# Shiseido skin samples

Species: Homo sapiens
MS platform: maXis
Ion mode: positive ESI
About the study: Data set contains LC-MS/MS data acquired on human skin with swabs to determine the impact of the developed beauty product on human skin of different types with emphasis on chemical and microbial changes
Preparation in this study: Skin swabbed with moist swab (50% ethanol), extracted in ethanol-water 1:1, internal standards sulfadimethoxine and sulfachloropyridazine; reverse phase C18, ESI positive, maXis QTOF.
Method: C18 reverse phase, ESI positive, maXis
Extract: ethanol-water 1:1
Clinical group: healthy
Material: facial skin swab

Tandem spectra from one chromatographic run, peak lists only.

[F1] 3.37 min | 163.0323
95.0471  15; 97.9894  12; 116.0018  38; 125.9810  4; 134.0098  25; 143.0244  33; 151.0391  100; 152.0330  24

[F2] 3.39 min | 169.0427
123.0455  13; 151.0374  100; 152.0369  2; 152.1177  2

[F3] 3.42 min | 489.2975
133.0839  100; 135.0903  37; 177.1095  44; 199.0905  54; 233.0668  44; 237.1465  38; 239.0333  42; 268.0847  50; 316.9289  39; 333.0607  48; 336.8185  62; 340.0868  41; 357.1421  36; 359.8670  63; 389.0339  45; 420.9630  46; 430.8521  44; 440.4003  50; 445.8252  50; 480.7993  47; 483.2762  72; 484.2849  45

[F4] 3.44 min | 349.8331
89.0599  100; 99.0463  29; 133.0879  49; 147.0849  29; 152.0587  25; 177.1076  30; 182.9296  25; 204.1160  25; 233.0709  96; 234.1233  38; 251.0902  30; 262.1231  48; 263.1336  28; 272.8815  25; 277.0911  32; 283.1826  35; 299.8961  35; 315.1624  29; 321.1224  30; 322.8687  29; 324.8748  29; 333.2111  25

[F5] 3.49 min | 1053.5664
130.0620  54; 283.0432  42; 357.0561  49; 369.0315  36; 397.1232  39; 402.1021  40; 432.8371  45; 585.5222  79; 646.6999  60; 698.2391  52; 711.2323  37; 765.6799  100; 812.1132  46; 862.2381  38; 926.6409  34; 930.4211  41; 930.8948  51; 943.9788  40; 950.5816  70; 1004.2491  38; 1050.7070  65; 1051.3706  38

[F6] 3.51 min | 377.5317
89.0595  100; 133.0857  84; 175.0817  47; 177.1114  100; 188.1060  39; 189.0409  85; 194.1017  23; 196.0865  41; 207.0549  72; 218.0997  65; 221.1336  39; 232.1296  24; 233.0654  57; 240.1164  86; 252.0826  22; 262.1276  27; 271.1317  37; 274.8869  25; 277.0971  49; 283.1744  28; 284.1404  56; 371.8702  42

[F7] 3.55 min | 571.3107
87.0416  7; 89.0589  45; 117.0920  6; 131.0714  8; 133.0853  100; 134.0884  8; 159.0998  7; 166.0930  6; 177.1111  63; 178.1175  9; 188.1034  23; 210.1170  7; 221.1362  22; 232.1299  19; 239.1477  12; 254.1412  7; 276.1588  6; 283.1765  15; 327.1986  5; 397.2476  5; 560.3445  6; 569.3622  7

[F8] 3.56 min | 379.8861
89.0578  32; 102.0677  29; 122.0319  32; 133.0841  100; 142.0914  26; 145.0999  32; 205.0809  20; 205.1395  18; 217.0779  21; 221.1325  60; 231.0273  20; 243.1131  22; 246.9438  26; 249.0465  18; 265.1730  36; 283.1210  25; 283.1817  36; 304.0309  21; 327.2116  20; 340.4062  23; 346.8925  17; 371.2251  18

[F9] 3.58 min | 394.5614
87.0473  7; 89.0590  50; 102.0678  6; 133.0854  100; 155.0620  8; 177.1111  97; 178.1143  11; 186.1203  7; 199.1206  6; 210.1192  8; 219.1558  6; 221.1362  6; 223.1522  9; 238.1651  7; 239.1486  16; 243.1219  7; 254.1331  6; 283.1715  7; 305.1593  12; 327.2070  18; 365.3819  7; 377.6814  6

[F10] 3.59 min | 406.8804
89.0603  56; 107.0705  10; 124.0784  8; 133.0851  100; 155.0979  7; 166.0889  11; 177.1140  52; 188.1030  15; 196.0871  10; 207.0523  8; 218.0992  10; 221.1396  19; 232.1245  12; 233.0687  16; 240.1066  8; 262.1392  8; 277.0973  9; 283.1758  16; 327.2025  11; 371.2263  8; 405.1962  7; 405.2386  7

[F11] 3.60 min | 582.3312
89.0589  67; 117.0845  16; 133.0840  100; 161.0552  16; 167.0461  16; 177.1129  59; 205.0077  15; 283.1754  17; 290.1695  18; 307.1446  20; 349.3634  17; 411.1919  15; 423.2198  23; 426.1570  16; 466.0021  16; 468.4933  19; 532.1310  18; 537.2554  15; 554.6871  21; 554.7808  18; 569.5706  18; 579.3138  16

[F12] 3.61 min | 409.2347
80.0540  5; 87.0417  6; 89.0585  61; 90.0608  5; 102.0668  8; 124.0789  7; 131.0714  5; 133.0845  100; 151.0986  4; 175.0963  8; 177.1119  51; 178.1176  4; 188.1048  6; 199.1273  5; 210.1145  4; 219.1231  3; 221.1404  17; 239.1487  8; 265.1640  4; 283.1745  13; 327.2087  8; 407.2002  5

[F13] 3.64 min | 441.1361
89.0595  18; 102.0709  11; 131.0698  22; 133.0856  100; 164.1041  13; 166.0916  29; 177.1126  86; 188.1044  30; 199.1239  12; 221.1398  17; 232.1288  16; 243.1479  11; 283.1685  14; 327.2023  16; 331.1709  11; 437.2302  15; 437.9034  13; 438.2302  41; 438.8885  12; 439.2334  20

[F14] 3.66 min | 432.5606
87.0408  10; 89.0576  39; 102.0648  15; 133.0845  100; 134.0849  6; 155.0958  7; 166.0940  6; 175.0945  7; 177.1104  60; 178.1158  7; 199.1272  6; 210.1155  4; 218.1018  6; 221.1432  8; 239.1452  11; 267.1801  6; 283.1822  20; 284.1762  4; 327.1985  7; 350.1896  4; 370.8841  7; 371.2310  5

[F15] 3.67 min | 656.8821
89.0584  28; 133.0851  100; 134.0892  8; 175.0921  10; 177.1115  62; 188.1009  14; 221.1357  24; 276.1515  18; 283.1767  10; 289.0766  8; 292.0736  9; 295.6915  8; 298.1622  9; 327.1977  14; 391.2008  8; 403.0831  8; 441.2701  9; 477.4195  9; 527.3015  8; 534.5433  7; 562.3203  9; 624.1932  8

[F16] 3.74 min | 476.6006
89.0595  53; 124.0769  8; 133.0851  100; 149.1374  8; 152.0565  11; 155.0967  13; 164.1062  11; 168.1019  7; 177.1130  49; 181.0487  7; 192.8734  8; 210.1084  10; 221.1461  7; 267.1749  7; 283.1763  20; 297.1086  7; 343.8697  11; 411.9757  9; 416.0840  7; 459.2909  13; 469.2816  10; 474.9343  7

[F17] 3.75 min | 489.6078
89.0583  62; 90.0610  11; 101.0563  8; 102.0658  9; 117.0885  16; 131.0691  10; 133.0853  100; 152.0707  10; 175.0972  12; 177.1119  60; 188.1011  10; 221.1371  17; 232.1253  12; 254.1344  8; 277.0958  10; 283.1741  25; 291.0848  9; 305.1461  8; 327.1998  14; 353.2270  9; 380.6884  8; 435.2100  8

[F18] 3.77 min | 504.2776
89.0584  28; 133.0851  100; 146.0784  8; 163.1445  7; 165.0845  9; 175.0927  11; 177.1123  41; 201.1069  7; 232.1266  10; 233.0690  10; 236.9663  9; 240.1568  9; 254.0700  8; 265.1962  8; 283.1809  13; 322.1850  8; 327.2025  9; 331.1650  8; 391.1973  7; 436.8360  9; 473.0849  7; 482.2562  7

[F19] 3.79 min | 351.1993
141.0723  33; 184.9563  37; 237.1072  32; 255.0499  48; 256.8859  45; 262.9346  37; 288.0830  32; 293.1766  34; 296.0550  38; 299.0335  57; 306.1706  11; 309.9232  50; 327.0918  9; 329.1194  33; 332.3785  54; 336.1036  100; 349.1592  72; 349.1966  72

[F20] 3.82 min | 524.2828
89.0601  46; 90.0687  21; 102.0663  17; 117.0932  18; 133.0857  80; 133.1123  18; 163.0767  21; 174.0658  18; 177.1117  100; 221.1383  25; 239.1503  16; 265.0776  19; 277.0891  17; 285.1140  16; 345.1305  15; 371.2156  14; 435.8535  18; 480.0965  23; 498.1505  18; 499.3116  14; 507.5008  16; 517.0082  15

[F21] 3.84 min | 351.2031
123.0826  60; 147.1004  53; 184.1637  60; 193.1189  57; 249.0340  62; 249.0777  25; 251.0816  50; 253.0983  54; 270.9322  70; 285.0756  55; 291.1933  43; 293.8733  57; 303.1285  30; 312.8752  83; 316.1540  15; 333.3065  37; 337.8726  56; 338.2465  51; 349.0060  30; 349.2068  100

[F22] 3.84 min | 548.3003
89.0578  100; 133.0849  61; 137.0655  16; 144.0767  17; 155.1025  22; 175.0926  16; 177.1100  92; 199.1246  24; 210.1185  23; 239.1491  30; 245.1358  22; 254.1500  15; 265.1451  15; 277.0966  16; 283.1717  21; 327.2059  20; 335.2022  15; 358.1692  15; 393.2169  19; 430.6760  16; 460.1483  15; 527.0027  26

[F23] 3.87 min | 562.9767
102.0657  24; 117.0913  44; 131.0679  21; 133.0850  55; 155.1009  28; 175.0932  32; 177.1096  100; 207.0715  22; 221.1359  65; 250.0578  25; 301.1086  21; 321.1321  21; 323.0109  22; 333.0613  34; 367.8052  23; 413.1567  28; 427.8790  22; 485.2915  22; 488.3329  24; 503.3014  39; 509.2887  22; 555.6773  31

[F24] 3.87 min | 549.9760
89.0573  50; 133.0860  100; 177.1087  93; 181.0491  47; 205.0078  43; 211.1647  53; 213.1093  43; 222.1466  43; 227.1257  39; 249.1434  45; 265.0869  50; 293.0083  41; 309.1615  39; 315.1332  47; 321.0690  50; 356.8523  63; 359.0537  57; 441.2842  41; 465.1649  39; 467.1296  49; 468.1128  48; 531.0071  52

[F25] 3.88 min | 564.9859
89.0565  42; 115.0744  32; 118.0899  29; 133.0863  100; 156.0765  39; 164.0771  27; 167.0716  33; 177.1122  67; 185.0803  27; 188.1031  25; 195.1289  42; 240.1067  35; 283.2018  25; 305.1304  28; 309.1898  31; 330.1113  27; 370.1015  30; 402.1131  28; 402.7834  34; 507.4904  58; 547.7971  34; 563.3505  30

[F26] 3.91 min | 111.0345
88.0240  100; 97.0259  56; 99.0086  27; 108.0145  13; 109.0344  16; 111.0313  27

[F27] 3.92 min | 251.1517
127.0659  15; 165.0543  13; 191.1063  17; 194.9078  22; 200.1019  19; 204.9542  15; 216.9377  15; 228.9628  12; 231.1408  17; 234.9526  100; 234.9833  13

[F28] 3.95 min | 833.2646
123.0442  23; 175.0365  100; 176.0366  35; 205.0450  22; 235.0256  24; 257.0743  25; 343.1202  22; 370.7839  24; 395.9869  24; 417.1160  30; 440.1519  30; 453.1418  24; 482.1236  24; 485.2426  31; 607.2179  23; 621.2111  39; 636.2237  24; 686.2333  27; 690.3192  26; 785.2631  25; 831.1174  34; 831.2940  58

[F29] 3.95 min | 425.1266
127.0710  55; 177.1264  43; 235.0484  46; 297.0940  41; 305.1565  51; 306.8665  39; 312.0879  38; 330.8989  49; 331.1010  75; 334.1054  62; 337.1196  41; 361.1653  38; 364.1985  60; 365.2015  39; 368.1160  54; 386.1264  88; 395.1231  100; 396.1385  61; 401.1289  57; 402.9981  43; 409.1417  60; 410.1148  60

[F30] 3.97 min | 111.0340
74.9753  27; 79.0177  54; 88.0227  49; 97.0259  100

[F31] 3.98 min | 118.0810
100.9978  91; 115.4999  100

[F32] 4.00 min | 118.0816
100.0241  100; 101.0092  24; 118.0842  92

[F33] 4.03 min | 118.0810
118.0338  16; 118.0864  100

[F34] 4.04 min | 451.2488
103.0761  100; 155.0983  47; 165.1057  55; 166.0951  68; 191.1253  57; 224.1229  55; 270.2375  46; 270.9502  50; 282.0745  44; 306.0597  46; 335.1833  75; 335.2807  51; 337.2619  47; 349.1806  50; 359.2099  51; 379.9775  49; 393.2172  50; 403.1364  59; 428.8371  51; 435.2320  44; 448.2966  44; 449.2878  57

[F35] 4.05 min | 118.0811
99.0076  57; 100.9995  70; 101.0179  100; 102.9715  80

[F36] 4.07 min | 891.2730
163.0752  29; 205.0160  29; 205.0464  100; 206.0499  89; 215.0588  32; 251.0633  28; 323.0811  36; 335.1094  29; 344.1039  31; 373.0509  28; 378.1020  30; 476.0995  32; 491.1679  33; 541.1093  34; 567.1982  33; 612.1865  30; 653.9638  36; 666.2348  83; 704.6493  32; 732.7020  28; 757.7097  41; 889.5272  75

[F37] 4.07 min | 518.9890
89.0600  86; 129.0548  35; 133.0864  100; 177.1114  41; 189.1152  27; 201.0759  27; 277.0942  33; 306.8472  34; 375.0820  36; 393.1261  49; 395.4778  27; 405.2132  43; 408.1333  27; 437.2468  29; 473.7549  31; 491.7530  28; 498.4909  53; 500.0095  26; 507.4888  73; 507.9929  40; 516.3693  46; 517.2166  30

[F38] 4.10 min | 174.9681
130.0359  54; 138.9622  100; 156.0098  69; 156.9699  96

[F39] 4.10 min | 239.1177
105.0375  35; 163.0737  100; 164.0816  14; 214.9279  12; 235.9429  19; 236.0850  11

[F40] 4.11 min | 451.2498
85.0654  73; 158.1112  42; 174.0909  47; 187.0720  50; 191.0533  38; 191.1061  67; 202.1084  42; 236.0917  43; 251.1263  100; 275.1632  49; 283.1714  40; 290.8907  43; 309.1697  71; 336.2218  37; 351.2292  37; 351.8724  39; 358.3693  56; 386.8750  48; 395.8438  46; 407.8591  83; 433.2494  43; 449.2398  99

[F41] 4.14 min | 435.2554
168.0751  27; 193.0918  44; 208.1018  32; 235.0939  41; 248.1375  25; 259.1344  42; 277.0959  39; 322.8881  42; 335.1805  29; 369.7401  29; 369.8784  25; 370.2126  29; 384.0881  25; 385.2541  28; 387.2238  28; 391.1985  30; 401.1747  30; 405.2613  33; 417.2520  36; 417.2811  37; 419.2791  33; 433.2481  100

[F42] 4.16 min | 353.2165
123.1162  18; 124.1165  14; 135.1160  14; 137.1631  8; 161.1119  15; 195.1326  12; 199.0671  17; 241.1068  17; 248.9438  15; 295.2343  10; 313.0482  19; 319.1722  13; 319.2014  8; 329.8844  16; 335.2155  15; 336.8979  8; 339.7260  7; 346.9298  28; 351.2121  100

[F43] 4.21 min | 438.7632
103.0752  100; 133.0828  35; 147.0986  69; 178.1156  73; 185.1351  28; 192.0819  33; 202.0924  31; 224.1313  40; 235.1544  36; 241.1181  34; 252.9474  29; 268.1665  41; 275.1631  55; 313.1036  30; 341.2080  32; 364.8394  40; 388.1115  33; 397.0989  34; 401.3008  32; 404.9986  30; 436.2755  41; 437.2172  43

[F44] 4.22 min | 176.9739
158.9678  100; 172.0720  30; 174.9798  70

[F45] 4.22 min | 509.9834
165.0479  22; 196.8908  27; 199.1437  30; 238.0346  31; 297.1112  29; 337.1089  25; 345.0603  33; 358.1369  31; 362.2456  24; 365.0396  25; 377.4659  29; 395.4803  49; 416.1321  23; 431.9523  29; 439.2811  24; 498.4891  100; 501.9596  25; 503.2506  24; 507.2467  28; 507.3373  34; 507.5028  72; 507.7983  41

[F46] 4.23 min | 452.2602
89.0526  29; 103.0746  100; 117.0954  20; 147.1021  35; 171.1348  20; 175.1120  26; 177.1114  40; 178.0824  25; 209.0871  29; 261.8739  30; 265.0436  36; 279.1771  26; 296.8344  20; 319.1509  19; 337.1059  21; 368.8442  21; 371.2368  23; 394.2002  19; 419.2404  40; 428.1027  19; 430.1537  25; 449.2507  38

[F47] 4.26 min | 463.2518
89.0591  61; 99.0886  38; 103.0714  41; 133.0818  89; 181.1086  41; 251.1289  33; 252.0670  33; 253.1699  59; 275.1299  36; 331.1517  37; 334.1983  37; 350.1776  33; 351.1846  31; 354.8561  35; 410.8479  43; 411.7712  49; 427.7615  31; 432.9207  50; 446.8584  57; 451.2254  39; 451.4194  40; 461.2780  100

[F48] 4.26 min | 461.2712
85.0654  38; 87.0413  41; 103.0767  100; 117.0884  48; 123.0429  52; 141.0845  39; 147.1035  54; 177.1095  38; 205.1492  49; 217.1292  42; 245.1476  39; 261.1080  50; 294.9321  39; 305.1266  41; 311.2169  45; 312.6844  50; 328.1279  46; 340.0836  56; 367.1974  52; 371.6958  52; 399.1456  46; 411.9976  38

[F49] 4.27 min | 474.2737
85.0636  42; 103.0755  100; 115.0722  43; 117.0934  41; 133.0861  28; 147.1021  49; 161.1091  28; 180.1080  27; 200.0494  28; 231.1369  26; 246.1422  27; 264.0831  23; 270.1152  24; 271.9171  25; 341.0495  30; 386.1039  23; 386.8570  27; 397.2229  26; 455.1706  29; 459.3336  31; 472.1955  55; 474.2762  41

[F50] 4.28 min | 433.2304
125.0914  50; 152.0403  39; 177.0547  31; 199.1484  37; 216.1250  33; 227.0926  49; 227.1208  27; 239.1186  29; 245.1397  100; 254.2445  32; 293.1404  27; 309.8684  32; 329.1238  32; 343.0023  39; 357.8780  34; 373.1227  29; 393.2386  37; 411.4727  33; 413.8315  37; 415.2364  35; 417.9976  43; 430.9372  26

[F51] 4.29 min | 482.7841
103.0746  65; 108.0700  62; 117.0908  48; 132.1090  67; 133.0866  98; 167.0711  45; 213.1194  52; 222.9983  48; 235.0550  44; 313.1070  57; 314.8623  52; 349.1970  63; 351.7899  43; 357.9289  53; 375.0691  46; 390.2160  45; 426.8143  63; 435.1908  49; 458.9354  44; 462.9817  46; 479.8168  46; 482.7819  100

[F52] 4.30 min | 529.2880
103.0740  100; 113.0609  22; 117.0926  37; 147.1002  81; 167.0725  23; 173.0949  24; 177.1204  30; 178.1383  28; 191.1255  29; 202.1172  28; 268.1493  30; 329.0030  23; 414.8555  25; 429.8987  28; 440.4542  29; 447.2560  23; 448.4513  25; 476.1568  22; 511.0037  23; 526.2933  29; 526.8088  47; 527.3210  90

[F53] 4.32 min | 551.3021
103.0722  76; 117.0933  39; 119.0158  30; 147.0983  33; 161.1177  53; 175.0867  38; 177.1161  100; 195.1142  36; 239.1298  28; 257.1473  28; 281.9407  30; 283.1607  27; 284.1363  36; 388.9053  28; 396.2444  36; 419.1038  36; 423.0034  27; 529.0168  31; 548.3527  31; 548.8062  60; 548.8383  51; 549.3347  84

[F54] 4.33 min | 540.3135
103.0752  100; 117.0881  20; 131.0711  28; 133.0893  38; 147.1001  42; 161.1189  19; 162.1043  20; 177.1055  47; 233.1284  20; 287.1428  21; 309.2131  26; 371.2219  22; 389.0706  29; 442.5432  22; 451.1338  21; 451.4701  21; 475.8405  22; 507.4993  24; 509.9964  21; 510.2762  20; 537.3272  32; 538.2879  20

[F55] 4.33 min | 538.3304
103.0745  84; 117.0893  39; 129.0762  26; 133.0847  59; 146.0874  29; 147.0835  40; 147.1012  54; 149.1046  28; 161.1139  25; 189.0603  22; 191.1316  36; 217.1228  23; 235.1577  52; 237.1563  24; 272.0745  23; 329.1255  27; 359.8004  26; 518.9861  25; 528.4979  22; 535.3197  45; 536.3185  100; 536.8234  49

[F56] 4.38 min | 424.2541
95.0828  32; 103.0769  100; 117.0885  33; 143.1122  27; 147.1027  75; 158.0945  26; 161.1168  43; 165.1120  39; 177.1114  52; 184.0758  24; 191.1285  35; 205.1404  39; 221.0692  24; 238.0339  28; 247.0832  25; 283.1857  30; 286.9898  27; 306.2071  79; 323.2108  36; 327.2082  26; 421.9080  44; 422.2327  50

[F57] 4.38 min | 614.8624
103.0742  100; 106.0462  45; 117.0909  80; 133.0835  79; 147.0967  50; 167.0691  51; 177.1093  47; 203.1273  88; 224.1274  57; 225.0368  68; 234.0589  48; 239.1492  50; 301.1596  44; 331.1566  49; 392.8298  47; 401.1855  43; 445.9460  53; 457.8334  56; 481.1110  54; 521.8111  55; 569.1709  61; 602.1890  47

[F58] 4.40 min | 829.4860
186.0813  47; 192.0695  46; 267.0680  55; 279.0617  54; 300.1305  49; 305.0544  47; 337.1937  51; 369.8914  47; 396.0484  63; 518.3112  45; 646.7126  59; 652.4918  57; 684.8923  45; 721.2056  57; 723.7421  44; 759.4930  55; 771.5240  53; 815.2581  48; 825.5847  51; 825.9671  55; 826.5547  100; 827.5659  65

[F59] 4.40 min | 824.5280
103.0760  96; 104.0750  62; 117.0918  55; 161.0669  55; 161.1189  51; 192.1340  51; 209.0509  51; 211.0920  52; 226.1288  62; 306.0708  49; 337.1056  63; 482.7556  61; 523.2007  52; 535.8079  78; 601.7589  53; 612.3881  100; 673.9033  51; 675.2570  63; 695.3383  56; 751.5853  60; 762.2662  70; 822.7638  70

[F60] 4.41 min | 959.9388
147.1033  34; 267.1588  37; 325.1010  44; 354.0754  50; 354.1277  39; 416.2368  50; 509.2973  36; 528.6283  34; 556.7100  35; 639.2044  40; 655.3224  38; 656.0916  34; 672.1828  40; 697.0305  34; 723.4581  35; 786.7304  45; 940.4193  36; 942.5071  36; 944.3369  47; 956.6277  100; 957.3121  40; 958.0175  45
